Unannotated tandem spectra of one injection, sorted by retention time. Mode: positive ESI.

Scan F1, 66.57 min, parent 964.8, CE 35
mass/charge | Rel. Int.
--- | ---
449.3 | 19
622.5 | 26
640.4 | 100
784.3 | 87
802.6 | 71
813.6 | 26
843.1 | 24
852.1 | 69
918.6 | 51
928.6 | 32
946.5 | 58

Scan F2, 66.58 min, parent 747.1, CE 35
mass/charge | Rel. Int.
--- | ---
252.2 | 17
292.0 | 17
292.8 | 15
377.4 | 14
385.4 | 27
401.3 | 20
437.7 | 26
461.2 | 12
466.2 | 19
469.5 | 14
483.3 | 18
503.3 | 14
532.1 | 11
574.7 | 24
609.5 | 17
612.1 | 12
621.4 | 20
635.4 | 41
646.8 | 12
673.2 | 24
677.8 | 28
681.7 | 48
702.8 | 30
704.6 | 23
710.8 | 100
714.4 | 13
728.6 | 62
729.3 | 21

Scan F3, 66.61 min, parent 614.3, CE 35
mass/charge | Rel. Int.
--- | ---
238.9 | 13
265.8 | 11
276.9 | 9
294.1 | 9
296.4 | 12
335.2 | 19
342.5 | 14
346.2 | 8
383.4 | 9
393.4 | 11
395.5 | 11
403.4 | 15
438.6 | 16
440.4 | 9
499.6 | 9
525.4 | 11
542.8 | 8
547.2 | 11
553.4 | 12
554.6 | 18
567.3 | 11
568.3 | 12
569.3 | 15
573.0 | 20
578.0 | 29
581.9 | 12
590.6 | 19
596.1 | 100

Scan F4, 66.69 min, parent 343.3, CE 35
mass/charge | Rel. Int.
--- | ---
240.3 | 3
307.2 | 4
325.2 | 100

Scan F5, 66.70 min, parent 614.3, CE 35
mass/charge | Rel. Int.
--- | ---
307.6 | 35
313.5 | 37
321.1 | 32
323.1 | 23
368.3 | 22
376.2 | 19
382.2 | 22
393.1 | 32
395.3 | 29
396.8 | 22
427.9 | 16
443.2 | 21
466.4 | 19
467.4 | 21
516.2 | 21
523.9 | 26
533.5 | 38
536.5 | 22
537.4 | 32
541.2 | 39
542.5 | 34
550.2 | 24
578.2 | 34
585.9 | 26
587.4 | 26
595.5 | 60
596.2 | 100
597.4 | 66

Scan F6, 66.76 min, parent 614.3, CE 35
mass/charge | Rel. Int.
--- | ---
243.2 | 13
300.0 | 16
306.3 | 14
309.5 | 13
349.2 | 31
359.2 | 12
366.2 | 13
369.4 | 19
370.4 | 13
377.3 | 15
416.4 | 28
421.6 | 14
423.6 | 12
465.3 | 24
502.3 | 21
523.5 | 41
533.4 | 20
540.4 | 24
568.5 | 51
578.4 | 17
581.1 | 15
582.0 | 12
583.1 | 20
592.6 | 62
595.6 | 41
596.4 | 100
597.5 | 15
604.6 | 31

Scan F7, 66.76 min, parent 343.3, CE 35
mass/charge | Rel. Int.
--- | ---
307.2 | 3
325.2 | 100

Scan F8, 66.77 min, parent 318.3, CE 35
mass/charge | Rel. Int.
--- | ---
282.3 | 9
283.3 | 45
300.3 | 22
301.3 | 100

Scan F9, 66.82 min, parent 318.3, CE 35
mass/charge | Rel. Int.
--- | ---
266.4 | 3
282.4 | 9
283.3 | 43
300.4 | 23
301.3 | 100

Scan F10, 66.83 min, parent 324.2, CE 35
mass/charge | Rel. Int.
--- | ---
212.0 | 4
268.1 | 100

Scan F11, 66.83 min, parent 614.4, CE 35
mass/charge | Rel. Int.
--- | ---
219.1 | 15
301.6 | 24
307.5 | 13
313.0 | 28
318.2 | 22
349.3 | 21
379.5 | 27
380.8 | 17
389.2 | 22
412.4 | 20
425.4 | 14
431.9 | 14
439.4 | 23
470.6 | 39
500.3 | 30
523.6 | 36
524.4 | 26
535.5 | 22
554.5 | 76
567.6 | 41
568.7 | 80
569.8 | 34
575.8 | 90
584.9 | 29
586.2 | 12
593.6 | 21
596.0 | 100
597.1 | 99

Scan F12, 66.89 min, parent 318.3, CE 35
mass/charge | Rel. Int.
--- | ---
266.4 | 4
282.3 | 10
283.3 | 45
300.3 | 28
301.3 | 100

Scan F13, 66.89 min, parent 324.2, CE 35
mass/charge | Rel. Int.
--- | ---
212.1 | 4
268.2 | 100

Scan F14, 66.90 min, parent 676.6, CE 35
mass/charge | Rel. Int.
--- | ---
282.4 | 8
296.4 | 3
300.2 | 7
318.3 | 100
334.4 | 7
352.5 | 9
381.4 | 4
397.1 | 5
431.9 | 6
495.2 | 6
514.0 | 14
529.9 | 7
541.9 | 8
567.7 | 12
574.7 | 13
589.2 | 4
595.1 | 4
602.3 | 5
612.3 | 4
614.5 | 6
628.3 | 8
630.1 | 6
630.9 | 5
639.7 | 11
649.4 | 4
655.1 | 8
658.3 | 24
676.7 | 6

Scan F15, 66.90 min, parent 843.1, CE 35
mass/charge | Rel. Int.
--- | ---
254.3 | 7
265.4 | 5
295.4 | 4
300.1 | 4
305.6 | 11
315.2 | 7
318.3 | 100
320.3 | 12
356.5 | 7
395.4 | 6
428.8 | 4
440.2 | 10
457.5 | 9
458.9 | 9
515.5 | 7
525.3 | 9
632.1 | 4
634.1 | 25
660.3 | 4
696.3 | 7
713.3 | 12
732.7 | 14
738.0 | 19
757.0 | 14
783.4 | 17
784.5 | 11
794.1 | 10
823.9 | 4

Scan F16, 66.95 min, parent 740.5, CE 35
mass/charge | Rel. Int.
--- | ---
318.3 | 5
599.6 | 100

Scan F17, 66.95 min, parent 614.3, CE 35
mass/charge | Rel. Int.
--- | ---
237.3 | 50
307.4 | 29
311.0 | 38
318.3 | 37
325.9 | 23
344.4 | 29
350.6 | 29
352.3 | 24
374.3 | 46
398.2 | 33
400.5 | 52
410.1 | 42
438.8 | 37
466.3 | 44
482.3 | 28
509.1 | 34
511.2 | 34
526.4 | 33
533.9 | 98
545.8 | 27
546.8 | 39
572.1 | 30
577.8 | 39
578.7 | 23
595.7 | 100
596.7 | 57
597.6 | 48
604.9 | 90

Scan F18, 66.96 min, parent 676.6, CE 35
mass/charge | Rel. Int.
--- | ---
270.5 | 4
282.4 | 6
310.2 | 3
316.5 | 4
318.3 | 100
341.2 | 6
342.6 | 10
352.4 | 14
356.6 | 5
377.4 | 3
396.0 | 5
467.2 | 5
510.5 | 3
514.1 | 9
578.1 | 4
585.8 | 4
608.8 | 9
616.7 | 5
647.1 | 6
653.1 | 5
658.4 | 13

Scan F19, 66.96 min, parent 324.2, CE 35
mass/charge | Rel. Int.
--- | ---
212.0 | 4
268.1 | 100

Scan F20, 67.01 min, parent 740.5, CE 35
mass/charge | Rel. Int.
--- | ---
599.5 | 100

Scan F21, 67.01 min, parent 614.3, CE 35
mass/charge | Rel. Int.
--- | ---
179.9 | 30
238.0 | 28
305.4 | 59
310.6 | 63
335.1 | 59
340.3 | 33
352.3 | 53
353.5 | 28
362.3 | 28
378.2 | 30
383.0 | 50
397.4 | 42
428.3 | 33
473.3 | 33
489.7 | 37
522.4 | 39
552.3 | 38
554.3 | 46
556.3 | 50
558.2 | 47
567.9 | 63
578.3 | 92
586.4 | 38
589.7 | 49
596.1 | 100
596.7 | 32
597.4 | 38
605.6 | 55

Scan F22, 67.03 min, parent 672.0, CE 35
mass/charge | Rel. Int.
--- | ---
255.1 | 40
311.2 | 26
312.9 | 20
318.2 | 69
327.1 | 23
351.3 | 56
355.3 | 21
363.4 | 24
365.6 | 18
381.0 | 33
415.3 | 24
427.2 | 22
430.4 | 17
451.3 | 19
467.1 | 35
483.2 | 33
529.7 | 41
539.0 | 20
567.0 | 100
573.5 | 18
609.4 | 19
613.5 | 39
640.8 | 28
651.2 | 41
653.1 | 23
654.7 | 60
663.3 | 32
665.6 | 48

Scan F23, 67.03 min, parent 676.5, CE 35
mass/charge | Rel. Int.
--- | ---
261.0 | 3
270.3 | 10
318.3 | 100
323.3 | 3
329.3 | 7
334.4 | 29
337.8 | 6
352.4 | 38
358.2 | 14
378.5 | 4
386.1 | 4
422.3 | 5
456.2 | 7
476.6 | 14
494.4 | 3
514.0 | 30
558.3 | 5
563.1 | 6
576.1 | 5
586.2 | 5
599.2 | 5
617.4 | 7
630.3 | 14
640.4 | 16
647.0 | 4
648.4 | 11
657.1 | 12
658.0 | 23

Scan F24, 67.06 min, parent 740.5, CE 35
mass/charge | Rel. Int.
--- | ---
599.6 | 100

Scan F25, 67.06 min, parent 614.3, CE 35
mass/charge | Rel. Int.
--- | ---
312.2 | 13
313.2 | 43
319.3 | 14
327.9 | 21
328.5 | 19
337.3 | 13
404.2 | 28
427.6 | 11
439.6 | 12
444.5 | 12
457.1 | 23
469.6 | 24
470.3 | 45
481.6 | 23
484.5 | 25
521.6 | 32
525.8 | 22
536.0 | 13
554.2 | 16
567.9 | 23
570.4 | 17
577.5 | 15
578.2 | 31
590.1 | 15
591.2 | 60
595.0 | 20
596.0 | 100
606.0 | 19

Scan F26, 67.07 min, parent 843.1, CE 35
mass/charge | Rel. Int.
--- | ---
239.3 | 21
318.3 | 45
347.4 | 19
358.1 | 29
363.2 | 21
397.0 | 37
406.3 | 16
498.0 | 38
538.4 | 59
586.1 | 82
631.4 | 11
638.3 | 14
665.5 | 9
671.3 | 32
713.0 | 34
721.7 | 14
724.4 | 8
746.1 | 27
763.4 | 8
790.0 | 60
801.5 | 16
806.2 | 28
824.3 | 100

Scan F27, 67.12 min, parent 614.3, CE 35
mass/charge | Rel. Int.
--- | ---
261.5 | 16
296.2 | 24
323.3 | 26
353.4 | 16
426.3 | 18
427.3 | 26
446.3 | 14
466.1 | 19
468.8 | 13
497.7 | 13
512.3 | 13
525.0 | 14
534.8 | 15
555.4 | 19
556.9 | 21
560.7 | 23
568.1 | 20
572.6 | 28
576.0 | 30
577.6 | 20
579.3 | 15
582.2 | 13
584.1 | 27
585.9 | 13
591.0 | 17
596.2 | 100
596.9 | 42
603.6 | 22

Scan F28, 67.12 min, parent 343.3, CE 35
mass/charge | Rel. Int.
--- | ---
325.2 | 100

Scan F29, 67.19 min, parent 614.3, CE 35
mass/charge | Rel. Int.
--- | ---
235.3 | 21
251.0 | 30
280.4 | 29
294.0 | 21
305.4 | 20
306.2 | 28
316.9 | 31
328.2 | 53
366.3 | 30
368.2 | 43
382.9 | 21
420.3 | 39
434.1 | 85
470.0 | 67
481.3 | 37
497.5 | 24
524.4 | 30
526.3 | 20
532.7 | 42
534.4 | 25
565.8 | 54
567.9 | 30
578.4 | 76
587.1 | 43
596.4 | 100
597.4 | 32
604.9 | 50
605.8 | 34

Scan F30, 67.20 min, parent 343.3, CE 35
mass/charge | Rel. Int.
--- | ---
307.2 | 5
325.2 | 100

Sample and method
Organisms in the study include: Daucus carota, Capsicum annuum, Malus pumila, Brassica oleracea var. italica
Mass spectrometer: LTQ-FT (Thermo Fisher Scientific)
This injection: isolate: KDRI2022_SE62_KP001; organism: Malus pumila; tissue: fruit
Study: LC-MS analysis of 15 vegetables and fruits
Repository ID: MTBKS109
